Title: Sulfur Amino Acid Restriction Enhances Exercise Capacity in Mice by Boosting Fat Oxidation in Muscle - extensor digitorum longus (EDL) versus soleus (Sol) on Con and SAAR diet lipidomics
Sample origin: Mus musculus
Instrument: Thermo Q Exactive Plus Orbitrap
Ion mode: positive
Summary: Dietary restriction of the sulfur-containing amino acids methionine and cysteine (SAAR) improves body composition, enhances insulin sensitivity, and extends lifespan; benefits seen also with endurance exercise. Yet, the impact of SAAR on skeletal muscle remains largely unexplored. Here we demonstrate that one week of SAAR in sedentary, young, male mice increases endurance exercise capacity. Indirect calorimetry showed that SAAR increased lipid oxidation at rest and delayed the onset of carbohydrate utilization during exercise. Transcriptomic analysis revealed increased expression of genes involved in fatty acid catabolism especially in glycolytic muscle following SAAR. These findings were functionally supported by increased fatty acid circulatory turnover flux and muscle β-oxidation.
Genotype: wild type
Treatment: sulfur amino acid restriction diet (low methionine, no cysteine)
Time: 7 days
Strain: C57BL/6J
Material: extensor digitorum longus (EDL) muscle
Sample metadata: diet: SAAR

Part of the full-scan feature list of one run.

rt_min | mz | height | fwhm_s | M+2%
16.50 | 642.545 | 9.9e4 | 7 | -
16.50 | 785.679 | 8.7e4 | 47 | -
16.50 | 371.162 | 6.9e4 | 10 | -
16.50 | 751.412 | 6.4e4 | 14 | -
16.50 | 432.280 | 5.3e4 | 17 | -
16.52 | 646.613 | 9.1e4 | 7 | -
16.52 | 688.983 | 7.6e4 | 42 | -
16.52 | 289.293 | 5.8e4 | 13 | -
16.54 | 642.529 | 9.1e4 | 24 | -
16.54 | 420.246 | 7.8e4 | 11 | -
16.54 | 448.350 | 6.9e4 | 16 | -
16.54 | 476.321 | 6.7e4 | 11 | -
16.54 | 792.606 | 6.6e4 | 28 | -
16.54 | 450.357 | 6.2e4 | 25 | -
16.57 | 686.572 | 3.1e5 | 8 | -
16.57 | 491.392 | 2.0e5 | 222 | -
16.57 | 746.327 | 1.2e5 | 11 | -
16.57 | 327.201 | 8.5e4 | 116 | -
16.57 | 720.649 | 8.1e4 | 13 | -
16.57 | 284.331 | 7.2e4 | 30 | -
16.57 | 755.435 | 6.1e4 | 11 | -
16.59 | 692.703 | 2.3e5 | 13 | -
16.59 | 643.527 | 1.5e5 | 14 | -
16.59 | 700.671 | 1.2e5 | 16 | -
16.59 | 767.442 | 1.0e5 | 10 | -
16.59 | 710.713 | 9.9e4 | 75 | -
16.59 | 279.231 | 6.4e4 | 10 | -
16.62 | 615.580 | 1.3e5 | 13 | -
16.62 | 600.556 | 1.2e5 | 24 | -
16.62 | 363.156 | 9.5e4 | 141 | -
16.62 | 689.019 | 6.6e4 | 27 | -
16.62 | 671.608 | 6.1e4 | 10 | -
16.62 | 807.571 | 5.9e4 | 10 | -
16.62 | 269.099 | 5.8e4 | 17 | -
16.64 | 667.527 | 1.2e5 | 8 | -
16.64 | 603.534 | 1.1e5 | 10 | -
16.64 | 652.550 | 1.1e5 | 13 | -
16.64 | 742.619 | 7.7e4 | 13 | -
16.64 | 480.396 | 7.6e4 | 10 | -
16.66 | 656.544 | 8.1e4 | 20 | -
16.66 | 259.282 | 7.3e4 | 37 | -
16.69 | 817.721 | 1.2e5 | 79 | -
16.69 | 586.465 | 1.1e5 | 28 | -
16.69 | 798.765 | 8.7e4 | 30 | -
16.69 | 784.778 | 7.4e4 | 30 | -
16.69 | 610.184 | 6.2e4 | 11 | -
16.71 | 844.678 | 2.1e5 | 11 | -
16.71 | 794.685 | 1.1e5 | 6 | -
16.71 | 490.316 | 7.7e4 | 25 | -
16.71 | 816.639 | 6.5e4 | 14 | -
16.71 | 795.708 | 5.7e4 | 28 | -
16.73 | 989.861 | 2.1e5 | 13 | -
16.73 | 716.665 | 8.4e4 | 69 | -
16.73 | 975.947 | 7.8e4 | 35 | -
16.73 | 719.621 | 6.0e4 | 32 | -
16.76 | 677.692 | 1.7e5 | 10 | -
16.76 | 626.571 | 7.0e4 | 10 | -
16.76 | 371.162 | 6.7e4 | 13 | -
16.76 | 726.707 | 6.5e4 | 58 | -
16.78 | 962.322 | 1.6e5 | 7 | -
16.78 | 963.323 | 1.6e5 | 7 | -
16.78 | 971.286 | 1.3e5 | 7 | 75
16.78 | 576.465 | 9.0e4 | 117 | -
16.78 | 986.302 | 7.1e4 | 6 | -
16.78 | 688.588 | 6.9e4 | 6 | -
16.78 | 474.306 | 5.4e4 | 23 | -
16.80 | 678.567 | 1.4e5 | 8 | -
16.80 | 419.226 | 6.4e4 | 24 | -
16.83 | 664.551 | 7.7e4 | 10 | -
16.83 | 812.760 | 6.7e4 | 21 | -
16.83 | 437.446 | 5.6e4 | 8 | -
16.85 | 685.209 | 1.8e5 | 13 | 55
16.85 | 479.280 | 1.7e5 | 18 | -
16.87 | 734.810 | 1.3e5 | 51 | -
16.87 | 664.588 | 1.2e5 | 10 | -
16.87 | 740.639 | 1.2e5 | 17 | -
16.87 | 814.714 | 1.1e5 | 7 | -
16.87 | 565.519 | 8.4e4 | 21 | -
16.87 | 531.271 | 8.1e4 | 128 | -
16.90 | 739.412 | 2.9e5 | 13 | -
16.90 | 798.782 | 2.4e5 | 13 | -
16.90 | 796.764 | 9.8e4 | 10 | -
16.90 | 870.694 | 7.6e4 | 14 | -
16.90 | 517.256 | 7.1e4 | 37 | -
16.90 | 357.147 | 6.3e4 | 14 | -
16.90 | 648.523 | 6.2e4 | 30 | -
16.90 | 536.165 | 5.6e4 | 21 | -
16.92 | 604.603 | 1.0e5 | 7 | -
16.92 | 974.947 | 9.1e4 | 24 | -
16.92 | 418.279 | 7.1e4 | 11 | -
16.92 | 874.761 | 6.7e4 | 32 | -
16.94 | 622.613 | 2.2e5 | 10 | -
16.94 | 341.174 | 8.7e4 | 31 | -
16.97 | 628.551 | 3.1e5 | 13 | -
16.97 | 451.303 | 1.0e5 | 227 | -
16.97 | 696.649 | 1.0e5 | 20 | -
16.97 | 484.384 | 8.1e4 | 56 | -
16.97 | 610.184 | 6.5e4 | 8 | -
16.99 | 630.618 | 1.6e5 | 8 | -
16.99 | 619.527 | 1.3e5 | 11 | -
